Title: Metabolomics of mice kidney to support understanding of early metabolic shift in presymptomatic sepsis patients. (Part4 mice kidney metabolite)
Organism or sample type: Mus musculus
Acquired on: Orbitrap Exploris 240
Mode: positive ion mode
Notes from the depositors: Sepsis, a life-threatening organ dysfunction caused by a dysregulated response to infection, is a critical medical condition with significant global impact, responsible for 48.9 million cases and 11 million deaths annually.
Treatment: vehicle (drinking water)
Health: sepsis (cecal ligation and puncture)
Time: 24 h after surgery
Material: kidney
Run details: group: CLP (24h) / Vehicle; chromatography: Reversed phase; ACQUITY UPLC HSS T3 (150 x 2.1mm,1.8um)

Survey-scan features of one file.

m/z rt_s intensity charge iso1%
117.959 10 6.3e5 - -
159.013 14 7.9e5 1 3
431.819 16 3.6e5 - -
132.958 18 1.8e6 1 2
150.969 18 1.0e6 1 2
79.956 18 5.3e5 - -
191.972 18 4.6e5 - -
263.889 18 3.9e5 1 5
117.959 18 2.3e6 1 1
89.964 18 7.1e5 1 3
264.873 18 4.4e5 1 6
135.969 18 4.2e5 - -
73.969 18 3.3e5 - -
104.963 18 3.3e5 - -
117.959 37 1.4e6 - -
89.964 43 6.4e5 - -
89.964 52 6.2e5 - -
117.959 55 1.5e6 - -
305.148 55 2.1e6 1 12
303.148 55 1.7e6 1 14
293.119 55 1.4e6 1 9
265.145 55 1.3e6 1 10
204.220 55 9.4e5 1 10
112.112 55 7.7e5 1 9
449.078 55 5.6e5 1 18
335.265 56 5.7e5 1 16
118.086 58 8.3e5 - -
208.087 58 3.9e5 1 8
278.207 60 6.6e5 1 13
101.008 61 1.6e6 1 12
130.965 61 1.3e6 - -
148.976 61 7.3e5 - -
232.928 61 5.6e5 - -
232.999 61 5.2e5 1 21
216.951 61 1.7e6 1 13
86.993 61 1.6e6 - -
132.998 61 1.0e6 1 3
105.003 61 1.0e6 - -
218.984 61 1.0e6 1 25
234.961 61 9.3e5 1 15
102.970 61 7.4e5 - -
89.107 61 5.3e5 - -
116.986 61 5.2e5 - -
248.900 61 3.7e5 - -
214.918 61 3.5e5 - -
120.020 61 3.3e5 - -
103.123 62 3.5e5 - -
191.139 63 8.3e5 - -
133.097 63 1.5e6 - -
116.071 63 1.4e6 - -
163.108 63 6.2e5 - -
627.201 63 4.5e5 - -
115.087 64 5.0e5 - -
158.964 65 2.4e6 - -
106.951 65 2.0e6 - -
298.187 65 1.3e6 1 16
316.879 65 8.7e5 - -
311.036 65 4.4e5 - -
327.010 65 4.2e5 - -
289.054 65 3.7e5 - -
320.868 65 3.4e5 - -
212.852 65 2.4e6 - -
142.948 65 2.3e6 - -
185.069 65 2.1e6 - -
158.922 65 1.3e6 - -
124.923 65 1.2e6 - -
174.896 65 1.2e6 - -
278.881 65 1.1e6 - -
198.876 65 9.1e5 - -
300.863 65 9.0e5 - -
120.966 65 9.0e5 - -
316.837 65 8.1e5 - -
262.907 65 6.8e5 - -
284.889 65 5.7e5 - -
182.902 65 5.5e5 - -
294.855 65 5.3e5 - -
398.840 65 3.3e5 - -
84.081 66 1.4e6 1 6
155.079 66 6.1e5 - -
129.102 66 4.9e5 - -
285.121 67 1.6e6 - -
263.013 67 1.1e6 - -
243.109 67 9.3e5 - -
278.987 67 6.4e5 - -
169.986 67 2.1e6 - -
185.960 67 2.1e6 - -
383.116 67 1.7e6 - -
161.128 67 8.2e5 - -
128.032 67 7.7e5 - -
213.098 67 7.4e5 - -
173.021 67 6.6e5 - -
217.032 67 5.5e5 - -
98.984 67 4.5e5 - -
195.003 67 4.3e5 - -
194.033 67 3.7e5 - -
181.071 67 3.5e5 - -
76.039 68 2.2e6 - -
133.061 68 2.1e6 - -
128.018 68 1.9e6 - -
163.978 68 1.3e6 - -
398.033 68 1.2e6 - -
178.059 68 9.9e5 - -
74.024 68 8.2e5 - -
376.052 68 6.7e5 - -
157.074 68 6.6e5 - -
523.048 68 6.3e5 - -
273.019 68 5.9e5 - -
87.055 68 4.9e5 - -
155.043 68 3.9e5 - -
256.129 68 3.7e5 - -
259.059 68 3.6e5 - -
265.140 68 3.5e5 - -
83.060 68 3.5e5 - -
310.113 69 1.2e6 1 12
108.011 69 1.1e6 - -
127.025 69 9.6e5 - -
95.060 69 6.1e5 - -
126.103 69 4.4e5 - -
501.066 69 4.1e5 - -
262.140 69 4.0e5 - -
116.034 69 1.3e6 1 4
282.155 69 1.3e6 - -
239.150 69 5.9e5 - -
238.119 69 3.5e5 - -
290.100 70 1.7e6 1 8
218.150 70 1.6e6 1 9
110.027 70 7.2e5 - -
248.161 70 6.6e5 - -
189.980 70 5.9e5 - -
279.155 71 2.3e6 - -
262.151 71 1.3e6 - -
326.108 71 1.2e6 1 12
148.080 71 6.2e5 - -
227.114 71 2.4e6 - -
290.087 71 7.6e5 - -
276.155 71 7.0e5 - -
308.098 71 6.4e5 - -
257.124 71 4.0e5 - -
236.113 71 3.5e5 - -
275.173 72 1.5e6 - -
119.118 72 4.2e5 - -
177.087 72 3.3e5 - -
84.044 73 1.7e6 - -
116.071 73 1.5e6 - -
158.092 73 1.4e6 - -
176.116 73 1.2e6 - -
157.108 73 5.3e5 - -
247.058 73 3.3e5 - -
164.109 73 1.1e6 - -
247.985 73 9.9e5 - -
349.033 73 7.5e5 - -
153.092 73 6.2e5 - -
210.134 73 4.0e5 - -
191.066 73 3.7e5 - -
124.087 74 2.3e6 - -
198.124 74 2.1e6 - -
157.170 74 1.8e6 - -
134.117 74 1.1e6 - -
76.076 74 6.3e5 - -
282.118 74 6.0e5 - -
239.150 74 5.3e5 - -
180.087 74 3.9e5 - -
183.086 75 8.4e5 - -
232.140 75 6.6e5 - -
262.151 75 1.1e6 - -
123.988 75 5.8e5 - -
234.108 75 5.6e5 - -
205.068 75 5.0e5 - -
160.964 75 3.4e5 - -
141.999 76 1.7e6 - -
243.183 76 4.7e5 - -
249.072 76 4.1e5 - -
90.091 76 3.7e5 - -
240.054 77 4.5e5 - -
258.064 77 3.5e5 - -
222.183 77 3.4e5 - -
237.181 79 2.2e6 1 10
273.003 79 3.4e5 - -
190.107 79 1.5e6 - -
194.102 79 1.2e6 - -
176.092 79 1.1e6 - -
244.079 79 8.1e5 - -
250.985 79 6.3e5 - -
260.053 79 5.1e5 - -
207.098 79 4.2e5 - -
150.076 80 1.5e6 1 7
315.168 80 8.8e5 - -
133.050 80 8.1e5 - -
262.103 80 6.4e5 - -
132.066 80 5.2e5 - -
159.076 80 3.6e5 - -
115.039 80 3.5e5 - -
218.114 81 2.5e6 - -
177.087 81 2.1e6 - -
204.087 81 2.0e6 1 7
147.076 81 2.0e6 - -
426.985 81 1.1e6 - -
286.962 81 9.0e5 - -
186.076 81 6.7e5 - -
222.097 81 6.2e5 - -
